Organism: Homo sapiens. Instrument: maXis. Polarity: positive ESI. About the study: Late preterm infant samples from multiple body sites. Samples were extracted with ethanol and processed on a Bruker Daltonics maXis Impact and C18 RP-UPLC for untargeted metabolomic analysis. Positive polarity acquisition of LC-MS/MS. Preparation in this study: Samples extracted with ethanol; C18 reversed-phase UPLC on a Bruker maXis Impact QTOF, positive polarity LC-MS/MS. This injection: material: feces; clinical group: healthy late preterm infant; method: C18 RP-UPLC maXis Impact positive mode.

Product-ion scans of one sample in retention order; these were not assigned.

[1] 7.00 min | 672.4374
M/Z | Intensity
--- | ---
85.1046 | 15
89.0631 | 60
121.0679 | 25
133.0898 | 100
144.0818 | 27
147.0853 | 14
163.1160 | 10
165.0952 | 17
166.0958 | 22
177.1166 | 54
188.1087 | 12
221.1441 | 16
247.2128 | 64
248.2150 | 13
291.2402 | 49
292.2444 | 11
363.1888 | 11
407.2151 | 33
451.2430 | 36
495.2701 | 23
539.2986 | 10
669.4043 | 16

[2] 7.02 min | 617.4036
M/Z | Intensity
--- | ---
89.0632 | 48
102.0714 | 18
121.0680 | 36
133.0896 | 82
144.0811 | 16
147.0849 | 18
165.0957 | 20
166.0958 | 16
177.1163 | 36
247.2117 | 50
291.2393 | 33
319.2338 | 18
393.9817 | 16
407.2167 | 20
451.2428 | 19
476.0068 | 19
478.0035 | 28
540.0208 | 81
558.0322 | 30
614.3792 | 100
614.8816 | 63
615.3821 | 33

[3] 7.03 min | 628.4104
M/Z | Intensity
--- | ---
85.1045 | 12
89.0630 | 75
121.0682 | 30
133.0898 | 100
144.0813 | 25
147.0845 | 18
149.1003 | 14
165.0961 | 16
166.0945 | 13
177.1167 | 49
241.2224 | 29
247.2122 | 58
248.2152 | 14
291.2403 | 40
337.1158 | 22
363.1872 | 16
371.2223 | 14
407.2161 | 37
451.2428 | 41
495.2714 | 27
603.3554 | 14
625.3806 | 14

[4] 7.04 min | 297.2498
M/Z | Intensity
--- | ---
67.0581 | 6
79.0575 | 8
81.0730 | 24
91.0576 | 6
93.0731 | 11
95.0884 | 39
107.0881 | 10
109.1040 | 20
113.0628 | 5
119.0888 | 5
121.1040 | 6
123.1197 | 5
127.1151 | 9
133.1037 | 4
135.1200 | 14
137.1362 | 7
153.1312 | 6
155.1472 | 27
169.1266 | 100
170.1298 | 10
181.1628 | 5
279.2387 | 6

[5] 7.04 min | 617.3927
M/Z | Intensity
--- | ---
89.0627 | 5
121.0684 | 5
133.0896 | 11
144.0809 | 2
147.0838 | 2
165.0967 | 3
166.0959 | 3
177.1160 | 4
247.2119 | 6
291.2392 | 4
319.2322 | 49
320.2354 | 8
393.9801 | 2
451.2425 | 2
476.0077 | 3
478.0009 | 4
540.0204 | 14
558.0303 | 5
614.3779 | 12
614.8785 | 8
615.3795 | 4
617.3874 | 100

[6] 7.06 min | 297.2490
M/Z | Intensity
--- | ---
67.0577 | 8
79.0570 | 10
81.0728 | 30
83.0884 | 7
91.0569 | 5
93.0731 | 15
95.0880 | 45
107.0887 | 11
109.1039 | 31
119.0887 | 6
121.1041 | 8
123.1205 | 6
127.1144 | 7
135.1202 | 16
137.1363 | 5
155.1462 | 22
169.1263 | 100
169.1629 | 14
170.1297 | 7
183.1424 | 35
251.2434 | 10
279.2386 | 8

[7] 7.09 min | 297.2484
M/Z | Intensity
--- | ---
67.0575 | 5
79.0574 | 5
81.0728 | 17
83.0889 | 3
93.0724 | 9
95.0881 | 30
107.0884 | 7
109.1035 | 16
113.0624 | 4
121.1040 | 8
123.1198 | 3
135.1194 | 8
141.1301 | 6
151.1520 | 3
153.1308 | 6
155.1460 | 3
169.1260 | 14
169.1620 | 34
170.1655 | 4
183.1414 | 100
184.1454 | 9
251.2415 | 14

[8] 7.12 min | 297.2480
M/Z | Intensity
--- | ---
67.0577 | 9
69.0733 | 16
79.0573 | 17
81.0727 | 29
83.0524 | 16
83.0881 | 25
91.0566 | 10
93.0725 | 42
95.0878 | 49
97.0671 | 18
107.0878 | 37
109.1032 | 31
111.0832 | 12
121.1035 | 25
135.1198 | 46
149.1355 | 9
153.1302 | 100
154.1342 | 11
169.1622 | 33
183.1412 | 97
184.1452 | 9
251.2421 | 28

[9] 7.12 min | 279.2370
M/Z | Intensity
--- | ---
67.0574 | 22
69.0736 | 25
79.0573 | 42
81.0727 | 53
83.0521 | 19
83.0881 | 55
91.0568 | 44
93.0727 | 74
95.0881 | 81
97.0686 | 38
97.1041 | 22
107.0880 | 81
109.1034 | 38
111.0837 | 28
121.1039 | 49
131.0872 | 20
135.1194 | 74
145.1046 | 17
149.1360 | 28
153.1301 | 100
163.1152 | 17
183.1422 | 26

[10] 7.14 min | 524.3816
M/Z | Intensity
--- | ---
86.0991 | 5
104.1094 | 22
105.1119 | 2
125.0019 | 5
155.0135 | 1
184.0765 | 100
185.0796 | 6
241.2203 | 1
258.1136 | 3
341.3110 | 10
342.3164 | 2
354.3048 | 1
506.3705 | 5
507.3744 | 2
521.3182 | 1
524.3811 | 25

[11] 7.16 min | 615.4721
M/Z | Intensity
--- | ---
89.0620 | 4
121.0672 | 1
133.0887 | 9
144.0809 | 1
149.0621 | 3
165.0950 | 1
177.1144 | 4
221.1422 | 1
247.2105 | 2
279.2381 | 1
291.2369 | 2
319.2304 | 100
320.2343 | 20
321.2384 | 2
371.2159 | 1
415.2626 | 1
432.3603 | 1

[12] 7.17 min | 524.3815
M/Z | Intensity
--- | ---
86.0991 | 5
104.1095 | 24
105.1131 | 2
125.0025 | 5
133.0886 | 1
184.0766 | 100
185.0798 | 6
241.2211 | 1
258.1151 | 3
341.3113 | 7
342.3162 | 1
506.3707 | 4
507.3741 | 1
521.3203 | 2
524.3818 | 19

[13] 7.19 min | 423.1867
M/Z | Intensity
--- | ---
85.0310 | 5
89.0619 | 5
105.0361 | 2
133.0901 | 3
161.0677 | 2
163.0555 | 1
163.0802 | 2
177.1115 | 3
180.9936 | 5
274.1805 | 1
301.1462 | 40
302.1523 | 6
303.1538 | 1
335.1963 | 2
353.2096 | 5
354.2041 | 2
371.2167 | 6
372.2188 | 4
420.2876 | 20
421.2417 | 1
421.2928 | 5
423.1869 | 100

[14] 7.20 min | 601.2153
M/Z | Intensity
--- | ---
89.0620 | 2
121.0669 | 1
133.0889 | 3
149.0620 | 1
163.0782 | 1
177.1156 | 1
233.0825 | 21
234.0844 | 2
261.1145 | 1
261.2258 | 1
313.1576 | 1
341.3135 | 1
365.1442 | 1
381.1017 | 26
382.1046 | 6
383.1073 | 2
409.1345 | 1
479.1770 | 4
480.1786 | 1
599.3674 | 1
599.4304 | 1
601.2158 | 100

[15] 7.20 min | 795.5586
M/Z | Intensity
--- | ---
89.0623 | 1
133.0880 | 1
177.1151 | 1
792.6135 | 1
793.5435 | 4
795.5592 | 100

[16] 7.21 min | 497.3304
M/Z | Intensity
--- | ---
71.0881 | 2
73.0333 | 2
87.0460 | 3
89.0627 | 11
102.0705 | 2
109.1028 | 2
133.0880 | 13
177.1154 | 8
184.0779 | 2
241.2209 | 6
251.0860 | 3
289.1642 | 2
303.1934 | 4
339.2950 | 2
347.2369 | 2
375.2051 | 2
472.3115 | 2
472.8085 | 2
494.3201 | 23
494.8217 | 17
495.3232 | 11
497.3294 | 100

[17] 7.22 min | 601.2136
M/Z | Intensity
--- | ---
89.0620 | 2
105.0368 | 1
133.0876 | 3
149.0621 | 1
163.0788 | 1
177.1154 | 1
211.2080 | 1
233.0815 | 18
234.0839 | 2
261.1131 | 1
265.2560 | 1
283.2680 | 1
285.2452 | 1
381.1000 | 20
382.1026 | 4
421.1321 | 1
479.1748 | 13
480.1786 | 3
481.1786 | 1
599.3696 | 1
599.4153 | 1
601.2139 | 100

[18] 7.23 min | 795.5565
M/Z | Intensity
--- | ---
89.0617 | 1
133.0877 | 1
177.1143 | 1
793.5411 | 2
795.5573 | 100

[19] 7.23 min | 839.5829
M/Z | Intensity
--- | ---
89.0620 | 1
133.0883 | 2
177.1141 | 1
835.6315 | 1
836.6308 | 1
837.5668 | 2
839.5837 | 100

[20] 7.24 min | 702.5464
M/Z | Intensity
--- | ---
71.0881 | 5
85.1035 | 11
87.0465 | 5
89.0621 | 46
113.1345 | 7
127.1493 | 6
133.0879 | 100
134.0918 | 6
175.1012 | 6
177.1146 | 61
184.0748 | 8
221.1407 | 15
265.1684 | 8
271.2657 | 10
309.1957 | 5
315.2946 | 9
365.1393 | 6
503.3168 | 9
685.5205 | 27
686.5248 | 12
699.4305 | 7
702.5460 | 45

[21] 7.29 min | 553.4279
M/Z | Intensity
--- | ---
71.0866 | 9
85.1011 | 23
89.0598 | 71
99.1163 | 5
104.1074 | 9
111.1160 | 7
117.0909 | 5
127.1464 | 7
133.0851 | 100
134.0887 | 8
177.1104 | 53
178.1143 | 5
184.0720 | 31
221.1371 | 8
283.1715 | 5
289.1570 | 4
318.2064 | 5
327.1971 | 5
333.1860 | 5
371.2257 | 8
550.3749 | 7
551.3530 | 22

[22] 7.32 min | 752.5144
M/Z | Intensity
--- | ---
751.5114 | 100
752.5150 | 38

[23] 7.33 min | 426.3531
M/Z | Intensity
--- | ---
81.0696 | 3
85.0283 | 80
86.0320 | 4
95.0858 | 3
97.1015 | 2
109.1001 | 4
121.1004 | 3
123.1148 | 2
135.1161 | 3
137.1309 | 2
144.0999 | 14
145.1030 | 2
149.1314 | 3
247.2380 | 3
265.2496 | 4
269.1686 | 2
297.2017 | 3
309.2748 | 79
310.2774 | 12
367.2786 | 12
368.2842 | 3
426.3531 | 100

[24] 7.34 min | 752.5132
M/Z | Intensity
--- | ---
751.5104 | 100
752.5139 | 39

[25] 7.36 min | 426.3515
M/Z | Intensity
--- | ---
83.0849 | 2
85.0282 | 96
86.0310 | 5
95.0849 | 4
97.1002 | 2
109.0998 | 3
121.0991 | 4
135.1147 | 4
144.0996 | 17
145.1014 | 2
149.1300 | 4
163.1458 | 2
247.2382 | 3
255.1537 | 2
265.2486 | 5
269.1705 | 2
309.2741 | 26
310.2781 | 4
367.2787 | 12
368.2820 | 3
411.3545 | 2
426.3519 | 100

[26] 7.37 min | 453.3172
M/Z | Intensity
--- | ---
71.0876 | 6
73.0281 | 9
80.0551 | 5
85.1007 | 7
89.0591 | 38
102.0682 | 8
133.0839 | 29
146.0918 | 5
177.1101 | 16
207.0497 | 7
233.0658 | 7
251.0770 | 6
275.1076 | 6
277.0910 | 7
296.1893 | 5
386.3088 | 5
399.2995 | 6
428.2627 | 7
450.2792 | 100
450.7799 | 74
451.2793 | 17
451.7804 | 6

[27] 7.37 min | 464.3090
M/Z | Intensity
--- | ---
71.0860 | 13
85.1005 | 23
87.0426 | 4
89.0593 | 98
95.0844 | 3
99.1155 | 6
109.0995 | 4
111.1145 | 8
113.1303 | 5
133.0843 | 100
134.0872 | 6
177.1095 | 35
195.1191 | 7
221.1345 | 5
239.1463 | 9
274.1749 | 5
283.1692 | 20
289.1580 | 5
294.3110 | 16
296.1879 | 5
333.1823 | 9
375.1932 | 4

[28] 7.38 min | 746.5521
M/Z | Intensity
--- | ---
85.1022 | 9
89.0589 | 45
113.1312 | 9
117.0895 | 10
127.1462 | 9
131.0688 | 7
133.0840 | 100
134.0874 | 7
175.0948 | 7
177.1092 | 60
183.2074 | 18
221.1343 | 15
227.2333 | 7
265.1598 | 7
271.2594 | 9
281.2430 | 15
305.2429 | 9
315.2834 | 11
547.3227 | 6
729.5261 | 25
730.5260 | 9
746.5514 | 50

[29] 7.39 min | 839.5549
M/Z | Intensity
--- | ---
89.0593 | 1
133.0829 | 1
177.1089 | 1
255.2263 | 2
256.2302 | 1
305.2418 | 1
835.6027 | 1
836.6089 | 1
839.5552 | 100

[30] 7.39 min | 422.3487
M/Z | Intensity
--- | ---
71.0869 | 16
85.0280 | 72
85.1004 | 28
89.0588 | 100
95.0846 | 5
97.1000 | 5
107.0649 | 6
107.0839 | 5
109.0985 | 5
113.1295 | 5
133.0837 | 81
134.0877 | 6
135.1137 | 8
144.1001 | 6
151.0934 | 13
177.1077 | 23
180.9868 | 7
195.1195 | 12
239.1442 | 27
274.1746 | 7
289.1575 | 7
367.2775 | 10

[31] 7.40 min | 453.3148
M/Z | Intensity
--- | ---
73.0281 | 5
80.0541 | 3
85.1012 | 9
89.0587 | 36
102.0674 | 7
124.0777 | 7
133.0835 | 34
177.1098 | 6
207.0505 | 5
233.0649 | 5
251.0748 | 12
274.1771 | 3
275.1067 | 5
277.0868 | 7
296.1848 | 3
365.1408 | 3
399.2953 | 6
428.2659 | 8
450.2773 | 100
450.7788 | 64
451.2772 | 19
451.7823 | 3

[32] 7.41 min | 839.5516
M/Z | Intensity
--- | ---
89.0583 | 1
133.0833 | 1
177.1083 | 1
255.2266 | 1
836.6079 | 1
839.5524 | 100

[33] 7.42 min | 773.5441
M/Z | Intensity
--- | ---
71.0857 | 4
85.1003 | 13
87.0430 | 8
89.0584 | 56
99.1152 | 6
113.1306 | 6
117.0879 | 9
127.1454 | 7
131.0667 | 5
133.0829 | 100
134.0862 | 6
175.0925 | 5
177.1077 | 53
178.1106 | 5
183.2064 | 19
221.1328 | 12
227.2303 | 5
255.2263 | 24
271.2571 | 8
305.2406 | 8
315.2823 | 5
773.5427 | 5

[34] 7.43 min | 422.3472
M/Z | Intensity
--- | ---
71.0860 | 13
85.0272 | 26
85.0998 | 24
87.0410 | 3
89.0586 | 100
90.0610 | 10
99.1154 | 5
107.0677 | 6
109.0992 | 4
126.0936 | 3
133.0827 | 81
134.0858 | 9
151.0938 | 6
162.9766 | 3
177.1074 | 15
180.9854 | 12
195.1158 | 7
239.1441 | 20
240.1489 | 4
274.1754 | 23
333.1793 | 5
420.2838 | 3

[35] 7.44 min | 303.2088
M/Z | Intensity
--- | ---
71.0121 | 23
85.1000 | 3
89.0222 | 100
99.0060 | 3
117.0148 | 3
133.0989 | 2
145.0829 | 28
155.0698 | 2
157.0962 | 2
207.0487 | 2

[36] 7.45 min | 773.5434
M/Z | Intensity
--- | ---
85.1004 | 9
87.0431 | 9
89.0584 | 58
99.1153 | 5
117.0889 | 10
127.1437 | 7
131.0677 | 5
133.0827 | 100
134.0857 | 7
141.1600 | 5
161.1154 | 4
175.0919 | 6
177.1075 | 46
178.1105 | 5
183.2060 | 21
221.1336 | 11
227.2316 | 7
255.2284 | 8
265.1593 | 6
271.2544 | 7
315.2812 | 7
773.5426 | 4

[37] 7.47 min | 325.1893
M/Z | Intensity
--- | ---
85.1010 | 2
107.0850 | 2
121.0974 | 3
135.1151 | 5
199.1461 | 2
205.0072 | 3
251.0705 | 3
269.1272 | 10
325.1895 | 100

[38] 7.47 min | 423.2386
M/Z | Intensity
--- | ---
89.0580 | 2
133.0823 | 1
134.9802 | 9
152.9905 | 40
153.9937 | 1
162.9746 | 31
163.9767 | 1
171.0002 | 1
180.9845 | 100
181.9877 | 4
182.9883 | 1
198.9945 | 16
237.0454 | 5
255.0553 | 1
311.1172 | 2

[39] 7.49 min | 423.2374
M/Z | Intensity
--- | ---
106.9861 | 1
134.9801 | 12
152.9900 | 47
153.9932 | 1
162.9741 | 35
163.9772 | 1
170.9996 | 1
180.9839 | 100
181.9872 | 5
182.9880 | 1
198.9938 | 16
237.0451 | 5
255.0551 | 1
311.1154 | 1

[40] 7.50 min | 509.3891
M/Z | Intensity
--- | ---
71.0844 | 10
85.0996 | 21
87.0424 | 6
89.0576 | 94
90.0615 | 6
99.1134 | 4
117.0874 | 4
127.1448 | 5
133.0818 | 100
134.0851 | 7
177.1064 | 37
180.9827 | 4
183.2035 | 9
195.1158 | 5
239.1433 | 6
283.1648 | 7
296.1835 | 41
296.6845 | 10
297.1893 | 4
327.1887 | 9
341.2935 | 9
507.2921 | 6

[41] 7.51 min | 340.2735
M/Z | Intensity
--- | ---
95.0828 | 5
97.0990 | 4
105.0309 | 26
109.0982 | 5
123.1137 | 4
133.0968 | 6
142.1551 | 14
147.1133 | 4
154.1167 | 8
163.0704 | 19
172.1279 | 6
207.0462 | 5
233.0635 | 6
251.0712 | 8
263.2283 | 4
277.0860 | 8
280.2543 | 54
281.2599 | 9
293.2030 | 7
298.2647 | 100
299.2684 | 23
340.2762 | 11

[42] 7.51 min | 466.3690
M/Z | Intensity
--- | ---
71.0845 | 10
85.0993 | 23
89.0578 | 100
90.0606 | 5
97.0988 | 6
99.1130 | 4
111.1145 | 5
113.1285 | 5
133.0819 | 92
134.0846 | 5
152.9900 | 9
162.9742 | 9
177.1061 | 28
180.9842 | 52
183.2058 | 4
188.0659 | 4
195.1191 | 5
198.9943 | 10
237.0446 | 7
239.1415 | 6
252.1575 | 19
283.1656 | 17

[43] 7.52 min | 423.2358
M/Z | Intensity
--- | ---
89.0577 | 3
106.9858 | 1
133.0816 | 2
134.9795 | 10
152.9892 | 45
153.9930 | 2
162.9733 | 34
163.9765 | 2
170.9992 | 1
180.9832 | 100
181.9862 | 5
182.9874 | 1
198.9931 | 17
237.0438 | 4
255.0534 | 1
311.1146 | 1

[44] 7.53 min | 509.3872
M/Z | Intensity
--- | ---
71.0850 | 7
85.0993 | 15
87.0418 | 3
89.0573 | 80
99.1138 | 3
107.0666 | 3
113.1272 | 4
117.0864 | 5
127.1455 | 3
133.0814 | 100
134.0831 | 7
177.1058 | 27
183.2025 | 9
239.1391 | 4
274.1697 | 4
281.2357 | 5
283.1659 | 5
296.1834 | 22
296.6860 | 5
327.1908 | 11
341.2915 | 7
507.2876 | 4

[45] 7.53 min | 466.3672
M/Z | Intensity
--- | ---
71.0847 | 12
85.0992 | 24
86.1007 | 4
89.0573 | 99
90.0615 | 5
107.0689 | 4
113.1265 | 5
117.0865 | 6
133.0812 | 100
134.0840 | 6
152.9891 | 6
161.0596 | 6
162.9747 | 5
177.1054 | 30
180.9831 | 38
183.2040 | 6
195.1176 | 6
198.9942 | 8
239.1418 | 9
252.1570 | 11
283.1648 | 16
284.1689 | 5

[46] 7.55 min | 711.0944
M/Z | Intensity
--- | ---
89.0573 | 4
95.0827 | 1
102.0644 | 1
124.0759 | 1
133.0812 | 7
146.0887 | 1
177.1054 | 3
307.2512 | 20
308.2549 | 4
707.4656 | 100
708.4693 | 84
709.4723 | 24

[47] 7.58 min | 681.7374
M/Z | Intensity
--- | ---
73.0263 | 3
80.0526 | 4
81.0673 | 3
87.0409 | 5
89.0566 | 28
95.0817 | 6
102.0636 | 7
109.0964 | 4
123.1115 | 3
124.0751 | 9
133.0800 | 40
144.0701 | 5
146.0870 | 4
166.0831 | 3
177.1037 | 17
221.1269 | 5
281.2331 | 5
307.2487 | 100
308.2520 | 22
309.2559 | 3
678.4490 | 12
679.4119 | 14

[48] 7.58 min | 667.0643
M/Z | Intensity
--- | ---
80.0522 | 2
81.0676 | 1
87.0415 | 2
89.0564 | 8
95.0819 | 2
102.0634 | 3
109.0967 | 2
123.1111 | 1
124.0752 | 3
133.0802 | 14
144.0704 | 2
146.0874 | 2
155.0924 | 2
166.0824 | 1
177.1039 | 6
221.1279 | 1
307.2487 | 40
308.2522 | 9
309.2562 | 1
663.4352 | 100
664.4390 | 99
665.4417 | 27

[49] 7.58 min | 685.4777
M/Z | Intensity
--- | ---
81.0678 | 5
87.0409 | 6
89.0563 | 34
95.0815 | 7
102.0637 | 6
109.0965 | 6
123.1113 | 4
124.0756 | 8
131.0645 | 4
133.0799 | 55
134.0837 | 4
144.0710 | 7
166.0827 | 7
177.1035 | 29
183.2023 | 4
221.1269 | 6
281.2346 | 5
307.2486 | 100
308.2521 | 27
309.2583 | 6
393.1923 | 4
437.2172 | 4

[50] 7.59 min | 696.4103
M/Z | Intensity
--- | ---
80.0526 | 4
81.0677 | 5
87.0401 | 4
89.0564 | 28
95.0822 | 4
102.0638 | 8
109.0959 | 5
124.0748 | 9
133.0797 | 39
144.0698 | 7
146.0867 | 4
155.0925 | 4
166.0824 | 6
177.1036 | 17
221.1282 | 4
281.2343 | 11
307.2484 | 100
308.2523 | 25
309.2591 | 5
351.2706 | 4
393.1924 | 4
437.2151 | 4

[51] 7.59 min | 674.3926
M/Z | Intensity
--- | ---
81.0665 | 4
89.0566 | 23
95.0818 | 7
102.0637 | 7
109.0968 | 5
124.0752 | 5
133.0798 | 36
144.0701 | 11
146.0869 | 4
166.0827 | 7
177.1037 | 19
188.0940 | 3
221.1285 | 6
281.2346 | 6
307.2485 | 100
308.2520 | 21
351.2734 | 4
393.1935 | 5
437.2149 | 4
672.0339 | 25
672.3694 | 25
672.7023 | 14

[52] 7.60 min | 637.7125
M/Z | Intensity
--- | ---
73.0265 | 5
80.0522 | 4
81.0670 | 4
87.0409 | 5
89.0563 | 28
95.0816 | 8
102.0635 | 9
109.0961 | 5
123.1108 | 3
124.0751 | 9
133.0794 | 39
144.0706 | 3
146.0873 | 5
155.0922 | 4
177.1032 | 16
221.1265 | 3
263.2233 | 3
307.2480 | 100
308.2509 | 22
309.2576 | 4
634.4235 | 10
635.3854 | 9

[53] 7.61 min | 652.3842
M/Z | Intensity
--- | ---
73.0267 | 3
80.0518 | 4
81.0672 | 4
87.0409 | 4
89.0561 | 24
95.0815 | 7
102.0631 | 8
109.0966 | 6
124.0745 | 7
133.0795 | 38
144.0703 | 6
146.0869 | 5
155.0926 | 4
166.0820 | 4
177.1033 | 17
221.1274 | 3
307.2479 | 100
308.2517 | 24
309.2572 | 4
351.2732 | 4
393.1890 | 4
437.2145 | 4

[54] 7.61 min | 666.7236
M/Z | Intensity
--- | ---
87.0412 | 1
89.0561 | 5
95.0812 | 1
102.0631 | 2
109.0956 | 1
124.0750 | 2
133.0795 | 8
144.0699 | 2
146.0868 | 1
177.1035 | 4
281.2342 | 1
307.2477 | 23
308.2510 | 5
309.2593 | 1
663.4338 | 100
664.4371 | 62

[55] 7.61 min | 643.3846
M/Z | Intensity
--- | ---
81.0668 | 3
87.0408 | 3
89.0559 | 32
95.0817 | 7
102.0633 | 8
109.0966 | 6
124.0748 | 8
133.0795 | 47
134.0822 | 3
144.0700 | 9
146.0869 | 5
166.0825 | 7
177.1037 | 25
188.0941 | 4
221.1269 | 6
307.2481 | 100
308.2515 | 23
309.2579 | 4
349.1647 | 3
393.1890 | 6
437.2148 | 6
481.2380 | 3

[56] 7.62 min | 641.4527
M/Z | Intensity
--- | ---
73.0264 | 3
80.0526 | 3
81.0668 | 5
87.0409 | 6
89.0561 | 30
95.0817 | 8
102.0629 | 7
109.0968 | 5
123.1106 | 3
124.0753 | 8
133.0796 | 47
134.0832 | 4
144.0693 | 9
146.0870 | 4
166.0823 | 6
177.1032 | 20
221.1268 | 4
307.2476 | 100
308.2508 | 29
309.2606 | 7
393.1887 | 5
437.2122 | 4

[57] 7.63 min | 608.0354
M/Z | Intensity
--- | ---
73.0274 | 4
80.0529 | 4
81.0679 | 6
87.0414 | 5
89.0573 | 28
95.0828 | 9
102.0648 | 10
109.0972 | 5
121.0973 | 3
123.1124 | 4
124.0764 | 9
133.0811 | 38
144.0715 | 4
146.0893 | 5
177.1053 | 14
221.1298 | 3
263.2269 | 3
307.2514 | 100
308.2552 | 21
309.2622 | 5
393.1951 | 3
437.2186 | 3

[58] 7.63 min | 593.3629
M/Z | Intensity
--- | ---
73.0275 | 4
80.0531 | 4
81.0682 | 5
87.0417 | 5
89.0573 | 29
95.0827 | 9
102.0643 | 9
109.0972 | 6
121.0969 | 3
123.1128 | 3
124.0762 | 11
133.0810 | 36
146.0890 | 4
155.0938 | 4
177.1054 | 15
263.2266 | 3
307.2516 | 100
308.2556 | 21
309.2614 | 4
410.3346 | 4
590.4092 | 18
591.3710 | 7

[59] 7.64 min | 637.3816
M/Z | Intensity
--- | ---
80.0522 | 4
81.0680 | 5
87.0417 | 6
89.0572 | 26
95.0827 | 8
102.0648 | 10
109.0978 | 5
123.1117 | 4
124.0765 | 10
133.0808 | 41
144.0717 | 5
166.0843 | 5
177.1059 | 18
221.1313 | 4
281.2375 | 4
307.2517 | 100
308.2549 | 22
309.2629 | 7
633.4243 | 4
634.4335 | 31
635.3939 | 11
635.4274 | 10

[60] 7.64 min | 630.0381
M/Z | Intensity
--- | ---
81.0675 | 5
87.0415 | 4
89.0573 | 26
95.0823 | 8
102.0645 | 7
109.0974 | 7
124.0768 | 8
133.0810 | 39
144.0719 | 9
146.0876 | 4
149.0535 | 6
166.0841 | 7
177.1053 | 21
188.0971 | 5
221.1292 | 7
274.1679 | 4
307.2515 | 100
308.2552 | 21
309.2649 | 7
393.1964 | 4
628.0179 | 20
628.3503 | 20

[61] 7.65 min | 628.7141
M/Z | Intensity
--- | ---
81.0684 | 5
89.0573 | 23
95.0828 | 9
102.0644 | 8
109.0978 | 4
123.1119 | 4
124.0767 | 10
133.0812 | 42
135.1116 | 4
144.0722 | 8
146.0886 | 5
149.0536 | 9
155.0943 | 4
166.0842 | 7
177.1051 | 20
221.1314 | 6
307.2519 | 100
308.2554 | 20
309.2635 | 8
349.1714 | 4
393.1934 | 4
437.2220 | 5

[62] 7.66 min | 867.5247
M/Z | Intensity
--- | ---
87.0423 | 3
89.0581 | 12
95.0840 | 3
102.0657 | 3
109.0987 | 2
124.0779 | 3
133.0827 | 25
144.0734 | 5
146.0898 | 2
155.0952 | 2
166.0863 | 4
177.1074 | 13
188.0989 | 3
221.1324 | 4
289.2442 | 3
307.2550 | 100
308.2585 | 22
309.2627 | 4
351.2805 | 4
864.5013 | 6
865.0170 | 11
865.5252 | 8

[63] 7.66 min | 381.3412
M/Z | Intensity
--- | ---
81.0695 | 35
95.0840 | 37
105.0672 | 24
107.0834 | 19
109.0993 | 26
119.0823 | 20
121.0988 | 20
123.1137 | 22
131.0822 | 31
133.0975 | 42
135.1137 | 16
145.0975 | 91
147.1130 | 62
149.1293 | 16
157.0970 | 24
159.1133 | 100
161.1280 | 28
173.1270 | 31
185.1273 | 18
199.1441 | 24
213.1576 | 19
381.3408 | 62
